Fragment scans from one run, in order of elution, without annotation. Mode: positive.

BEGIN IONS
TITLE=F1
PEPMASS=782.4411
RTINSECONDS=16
782.442 134
550.609 177
548.609 253
546.613 153
492.651 172
490.652 323
488.655 269
434.691 230
432.694 558
430.697 526
428.699 129
374.734 338
372.738 442
370.742 174
316.777 222
314.780 376
312.783 194
258.819 421
256.821 999
254.824 701
198.863 280
196.866 275
END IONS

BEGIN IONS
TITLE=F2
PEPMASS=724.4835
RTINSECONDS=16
490.651 109
488.656 75
434.690 84
432.694 168
430.697 134
376.732 80
374.736 188
372.738 201
370.739 93
316.777 127
314.778 179
312.781 126
258.819 354
256.821 999
254.824 541
203.054 96
200.860 76
198.863 287
196.866 237
140.903 62
138.907 107
80.948 120
END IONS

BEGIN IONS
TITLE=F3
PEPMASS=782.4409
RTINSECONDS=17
782.443 125
550.608 154
548.611 225
546.615 154
490.653 390
488.657 251
434.691 215
432.693 547
430.696 487
428.700 155
374.737 348
372.738 493
370.741 166
316.778 200
314.780 343
312.782 156
258.819 387
256.821 999
254.824 717
198.862 273
196.865 273
80.948 136
END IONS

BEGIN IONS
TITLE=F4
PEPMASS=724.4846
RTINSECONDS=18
550.601 74
490.655 122
488.655 85
432.694 220
430.695 225
426.679 80
374.737 258
372.738 314
370.740 106
316.778 113
314.780 245
312.779 145
258.819 425
256.821 999
254.824 670
203.053 230
200.858 82
198.863 329
196.865 303
140.903 108
138.905 131
80.949 164
END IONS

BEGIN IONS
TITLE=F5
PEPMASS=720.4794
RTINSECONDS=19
432.696 150
430.696 342
428.699 147
426.675 180
384.729 142
374.736 198
372.738 405
370.738 236
368.719 159
366.724 141
365.107 385
314.780 165
312.781 268
310.757 146
308.762 256
258.820 317
256.821 952
254.824 999
203.053 174
198.863 238
196.866 395
80.948 164
END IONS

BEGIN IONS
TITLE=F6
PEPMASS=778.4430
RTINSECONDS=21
606.571 113
548.612 179
546.615 234
490.654 256
488.655 261
486.659 101
432.695 398
430.698 599
428.700 324
374.737 250
372.739 411
370.741 364
365.107 178
316.778 109
314.780 267
312.781 305
258.818 291
256.822 827
254.825 999
198.862 265
196.866 298
80.949 104
END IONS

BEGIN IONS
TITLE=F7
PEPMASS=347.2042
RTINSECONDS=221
347.205 999
216.128 70
202.108 166
145.049 120
143.092 55
123.117 50
99.045 62
END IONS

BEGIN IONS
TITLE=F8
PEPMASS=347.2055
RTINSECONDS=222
347.204 999
216.125 37
202.109 123
159.070 31
145.049 50
END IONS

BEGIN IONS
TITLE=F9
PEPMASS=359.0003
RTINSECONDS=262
358.999 335
357.003 169
235.920 387
233.922 254
213.110 61
212.106 331
211.099 65
204.043 988
189.971 81
187.953 516
186.033 525
185.956 503
172.964 128
171.959 656
170.967 67
169.960 532
125.091 58
124.087 999
123.079 98
122.072 117
95.060 106
90.036 66
END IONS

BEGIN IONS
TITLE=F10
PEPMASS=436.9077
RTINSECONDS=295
436.914 385
434.913 175
315.828 57
313.830 218
311.833 98
292.011 104
290.018 188
267.863 74
265.864 168
263.865 136
252.876 65
251.866 245
250.877 113
249.870 455
248.875 72
247.870 288
204.044 999
186.033 648
167.947 52
124.086 400
123.080 147
122.071 103
END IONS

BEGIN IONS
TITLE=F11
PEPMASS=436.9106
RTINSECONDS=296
436.912 443
434.912 241
315.830 102
313.831 163
311.835 82
292.014 170
290.015 131
267.862 109
265.864 266
263.863 153
251.866 274
250.873 173
249.869 635
248.879 81
247.871 323
205.044 93
204.044 999
186.034 655
124.087 362
123.080 211
122.073 202
96.068 67
END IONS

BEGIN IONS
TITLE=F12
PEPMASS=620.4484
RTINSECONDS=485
620.443 171
559.014 32
558.018 278
541.007 132
540.006 999
478.991 42
477.991 336
475.996 184
457.983 39
455.988 127
415.975 113
413.978 105
395.969 36
393.970 163
351.963 63
331.955 88
291.940 48
287.947 31
END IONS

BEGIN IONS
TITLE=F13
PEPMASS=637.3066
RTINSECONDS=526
637.305 528
583.257 81
582.245 393
582.186 51
581.244 999
526.184 125
525.184 397
469.113 42
394.087 78
393.089 288
338.030 49
337.025 240
147.116 75
END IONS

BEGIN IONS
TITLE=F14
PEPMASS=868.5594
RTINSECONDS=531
868.556 142
812.603 95
811.603 433
810.597 999
753.534 45
752.527 154
751.523 306
628.536 81
627.532 174
606.555 90
605.546 152
207.999 74
184.074 148
146.985 326
END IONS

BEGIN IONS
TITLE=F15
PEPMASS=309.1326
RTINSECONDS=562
309.130 263
137.061 928
88.076 999
END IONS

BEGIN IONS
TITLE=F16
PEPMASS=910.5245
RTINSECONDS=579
910.524 494
908.540 47
605.554 33
307.980 85
306.983 108
305.981 999
303.986 68
283.994 36
283.021 52
END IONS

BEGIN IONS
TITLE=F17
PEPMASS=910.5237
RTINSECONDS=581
910.525 614
908.530 34
606.555 59
605.542 43
306.983 190
305.981 999
303.986 46
283.989 35
283.018 37
END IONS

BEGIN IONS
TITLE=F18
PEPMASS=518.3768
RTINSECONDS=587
474.323 89
473.321 274
418.258 173
417.257 418
363.202 39
362.197 310
361.193 999
305.131 275
249.069 53
184.071 37
END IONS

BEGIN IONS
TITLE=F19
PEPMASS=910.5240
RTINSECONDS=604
910.522 586
605.545 40
307.981 33
306.982 178
305.982 999
303.986 60
283.997 33
283.016 66
104.107 39
END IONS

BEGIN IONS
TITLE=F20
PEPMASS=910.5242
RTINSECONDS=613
910.522 426
908.527 61
307.980 54
306.980 156
305.981 999
303.989 78
283.997 51
283.022 52
104.109 31
END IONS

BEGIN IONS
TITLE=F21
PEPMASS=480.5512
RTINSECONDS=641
480.549 999
184.885 47
END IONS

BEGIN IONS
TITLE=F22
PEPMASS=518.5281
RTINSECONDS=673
518.531 999
515.387 45
END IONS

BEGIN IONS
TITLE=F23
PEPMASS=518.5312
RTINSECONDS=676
518.530 999
515.354 31
278.281 30
END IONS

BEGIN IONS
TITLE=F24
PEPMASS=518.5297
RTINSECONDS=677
518.530 999
490.534 29
END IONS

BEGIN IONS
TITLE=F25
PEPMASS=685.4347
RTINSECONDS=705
685.436 999
216.925 7
END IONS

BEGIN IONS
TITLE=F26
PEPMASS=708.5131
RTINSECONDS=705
665.462 76
664.456 364
663.451 737
609.396 84
608.391 299
607.392 999
553.335 60
552.334 233
551.328 781
496.270 162
495.267 503
439.206 73
END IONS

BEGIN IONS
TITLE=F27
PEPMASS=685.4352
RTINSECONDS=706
685.436 999
671.461 11
END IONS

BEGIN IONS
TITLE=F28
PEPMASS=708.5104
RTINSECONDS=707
705.806 32
686.117 39
665.462 44
664.457 333
663.451 685
609.383 39
608.394 432
607.391 999
553.336 80
552.332 306
551.327 879
551.215 31
497.268 54
496.271 267
495.266 515
439.202 78
END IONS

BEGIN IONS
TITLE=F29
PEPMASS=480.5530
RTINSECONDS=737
480.552 999
207.101 40
END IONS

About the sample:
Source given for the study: food metagenome
Instrument: maXis
Study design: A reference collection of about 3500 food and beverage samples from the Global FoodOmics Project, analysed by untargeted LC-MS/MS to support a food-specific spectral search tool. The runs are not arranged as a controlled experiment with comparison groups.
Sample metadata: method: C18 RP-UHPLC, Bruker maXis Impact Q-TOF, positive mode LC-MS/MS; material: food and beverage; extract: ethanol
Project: Global Foodomics dataset 3500
Repository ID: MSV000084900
